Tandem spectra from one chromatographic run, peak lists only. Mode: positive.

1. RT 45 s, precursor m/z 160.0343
m/z          intensità
62.0147      1
63.9985      2
64.0106      2
65.0018      1
65.9943      4
72.0815      1
79.0216      79
80.0210      21
80.0252      71
81.0174      100
82.0207      63
91.8892      1
92.8968      1
114.0556     4
114.1281     2
116.0712     3

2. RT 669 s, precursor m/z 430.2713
m/z          intensità
106.0653     12
150.0552     100
287.1056     12
305.1148     13

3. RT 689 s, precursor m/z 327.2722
m/z          intensità
69.0703      2
71.0860      2
71.0898      1
77.0057      37
81.0704      2
83.0857      3
95.0161      100
95.0858      2
97.1014      2
98.9843      6
109.0322     2
111.1171     2
118.0320     12
165.1973     2
249.2579     2
309.2655     3
327.2724     33

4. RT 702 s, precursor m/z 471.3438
m/z          intensità
70.9752      5
149.0968     12
176.1081     16
178.1233     41
222.1128     15
250.1080     100
268.1189     37
324.1809     16

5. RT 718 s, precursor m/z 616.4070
m/z          intensità
229.0867     20
247.0976     35
257.0826     35
265.1086     10
275.0922     28
275.1643     13
285.0765     31
303.0875     20
321.1692     12
331.1549     100
339.1076     11
341.1411     11
349.1665     22
359.1499     25
377.1597     12
395.1685     11
405.2265     13
423.2401     11

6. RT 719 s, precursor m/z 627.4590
m/z          intensità
141.0548     5
169.0499     27
202.1228     5
203.1066     6
204.1385     17
230.1181     41
232.1337     55
248.1286     10
258.1124     9
260.1283     13
276.1235     50
278.1400     13
294.1340     15
304.1187     30
322.1292     100
350.1980     5
378.1918     42
508.3281     7

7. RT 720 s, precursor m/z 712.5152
m/z          intensità
91.8852      6
91.8902      9
156.0202     6
157.8740     6
217.1348     7
245.1290     49
249.1250     7
273.1240     22
305.1868     13
316.3441     7
319.2013     10
333.1811     25
347.1975     57
375.1926     83
393.2047     10
421.2694     20
449.2653     100
523.3378     32

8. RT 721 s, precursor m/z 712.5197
m/z          intensità
155.1205     5
212.1045     5
222.1976     5
231.1140     6
245.1300     46
273.1242     25
291.1320     6
319.2007     5
333.1812     19
341.3726     5
347.1972     45
347.2346     8
375.1921     62
421.2718     21
449.2658     100
523.3378     49

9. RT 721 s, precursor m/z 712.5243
m/z          intensità
64.9068      4
91.8871      8
95.9335      4
212.1051     13
217.1350     5
231.1136     8
245.1290     54
273.1246     41
291.1342     11
333.1817     12
347.1975     45
375.1922     60
393.2053     7
421.2700     18
449.2659     100
523.3383     52

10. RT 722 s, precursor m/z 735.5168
m/z          intensità
91.8875      8
223.1129     14
237.0914     17
251.1069     76
261.0917     14
265.0872     29
279.1025     50
289.0862     19
297.1139     13
307.0973     100
324.1240     19
325.1806     33
335.1643     11
353.1755     65
363.1601     9
381.1698     64
427.2489     10
455.2435     20

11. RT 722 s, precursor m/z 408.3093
m/z          intensità
81.0189      100
94.0267      37
108.0423     9
122.0577     7
136.0732     13
150.0893     16
164.1048     17
178.1206     16
192.1361     11
206.1165     4
206.1515     15
220.1670     4
221.1754     33
236.1626     10
248.1623     13
250.1519     4
250.1782     95
266.1730     29

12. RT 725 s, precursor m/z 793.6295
m/z          intensità
81.0189      100
94.0266      25
108.0421     9
122.0581     7
136.0735     9
150.0894     11
164.1050     18
178.1206     12
192.1361     11
206.1521     13
220.1679     14
221.1755     53
236.1624     22
248.1630     8
250.1785     99
266.1735     23
294.1714     6
362.3043     9

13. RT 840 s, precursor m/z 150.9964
m/z          intensità
62.9905      5
68.9433      5
77.9991      28
78.0137      23
87.0043      100
89.0085      5
96.0094      5
98.0137      18
100.0246     4
100.9569     5
110.0202     15
112.9669     14
113.9639     80
118.9676     11
128.0194     7
131.9745     16
139.9881     5
141.9836     15

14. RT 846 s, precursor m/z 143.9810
m/z          intensità
56.9654      15
58.9614      1
61.0079      7
61.9285      1
70.0131      56
71.0110      4
79.0182      100
80.0163      7
82.0228      5
84.9600      1
88.0234      25
89.0214      2
91.0280      13
98.0603      3
100.0335     2
102.0342     2
102.9546     2
120.9652     8

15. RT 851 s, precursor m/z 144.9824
m/z          intensità
60.9583      3
62.9296      19
63.0043      2
72.0094      13
72.0811      1
81.0146      31
90.0197      7
99.0443      4
100.1123     20
103.9557     36
104.0087     1
121.9664     100
122.0195     17
131.9624     2
144.9824     10

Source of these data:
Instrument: Q Exactive
Preparation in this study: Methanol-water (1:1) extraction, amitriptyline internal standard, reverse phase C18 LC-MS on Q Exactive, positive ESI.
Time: 24 h
Treatment: none (BHI only)
Setting: anaerobic
Method: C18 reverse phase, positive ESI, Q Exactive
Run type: medium control
Medium: diluted BHI
Extract: methanol-water (1:1)
Dataset: Bacteroides thetaiotaomicron
